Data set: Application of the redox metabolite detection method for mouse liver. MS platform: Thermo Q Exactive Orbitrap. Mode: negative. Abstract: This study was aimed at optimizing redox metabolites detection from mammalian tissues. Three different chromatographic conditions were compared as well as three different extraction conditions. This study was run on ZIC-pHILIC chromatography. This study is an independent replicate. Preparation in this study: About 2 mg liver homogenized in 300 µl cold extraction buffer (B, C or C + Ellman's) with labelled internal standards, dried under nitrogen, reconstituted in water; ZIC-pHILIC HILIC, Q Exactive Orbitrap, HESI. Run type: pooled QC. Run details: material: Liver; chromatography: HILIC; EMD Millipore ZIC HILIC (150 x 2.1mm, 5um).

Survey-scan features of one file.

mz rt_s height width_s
121.030 313 3.9e5 9
135.032 313 3.0e5 18
187.042 315 5.5e5 17
89.025 316 1.7e7 11
101.061 319 2.0e5 18
129.019 321 1.5e5 8
130.087 322 4.2e5 8
121.029 324 4.0e5 18
364.991 325 5.3e5 24
274.000 325 1.7e5 22
130.087 336 1.0e6 18
115.076 336 4.0e5 20
121.029 340 4.0e5 9
128.035 342 2.6e5 12
128.035 348 3.1e5 6
100.986 352 2.6e5 18
135.031 354 3.8e5 20
129.019 354 2.6e5 24
267.073 357 1.1e6 20
130.087 357 5.2e5 9
115.076 358 4.2e5 8
76.970 360 2.8e5 186
121.029 363 4.4e5 17
135.971 364 8.4e5 23
94.981 366 2.9e6 56
129.019 366 3.9e5 20
89.024 369 5.7e5 8
187.072 369 4.1e5 18
203.083 369 1.8e5 21
115.076 370 3.9e5 11
124.991 370 2.3e5 12
187.025 372 4.9e5 21
91.022 373 6.2e5 21
115.076 376 4.0e5 8
254.015 376 1.9e5 41
394.965 379 2.1e6 3
306.985 379 1.6e5 3
100.986 385 2.5e5 62
135.971 387 8.6e5 14
129.019 387 5.3e5 14
115.076 387 3.9e5 8
394.965 391 1.1e6 3
129.019 396 7.1e5 9
91.022 396 5.7e5 6
101.061 396 2.0e5 131
394.965 399 2.3e6 3
135.971 399 9.6e5 101
191.020 399 6.6e5 29
115.076 399 4.1e5 8
166.054 399 2.6e5 286
257.981 399 2.1e5 3
91.022 401 6.6e5 17
188.939 402 1.6e5 190
94.981 405 3.0e6 62
89.024 407 5.5e5 17
151.026 408 1.8e6 21
87.045 410 1.9e5 313
129.019 411 4.2e5 9
115.076 416 4.2e5 23
91.022 417 5.5e5 6
116.072 425 4.0e5 18
121.029 425 3.8e5 9
89.024 426 4.9e5 9
91.022 428 5.6e5 14
115.076 429 3.8e5 8
100.986 429 2.3e5 11
90.971 435 1.5e5 104
105.019 438 4.7e5 20
115.076 438 4.2e5 15
89.024 440 4.6e5 11
100.986 441 2.2e5 6
114.056 443 1.7e5 20
91.022 446 6.0e5 17
121.029 446 4.1e5 36
394.966 447 2.0e6 3
89.024 447 4.2e5 6
172.958 449 3.7e5 173
180.067 449 2.1e5 18
283.068 450 2.6e5 18
228.932 452 2.0e5 101
91.022 456 5.8e5 8
115.076 462 3.8e5 15
135.030 464 3.7e5 17
103.004 467 2.9e5 11
163.025 468 1.0e6 21
173.009 468 2.2e5 80
167.021 470 1.8e6 20
91.022 471 5.7e5 8
90.971 471 1.9e5 45
89.024 474 4.2e5 8
394.965 476 2.1e6 3
226.996 476 8.9e5 26
121.030 476 4.1e5 27
132.868 476 1.9e5 32
228.993 477 3.0e5 24
165.041 480 7.2e5 23
115.076 480 4.0e5 12
136.033 480 2.7e5 12
383.115 480 1.8e5 15
142.999 482 2.0e5 42
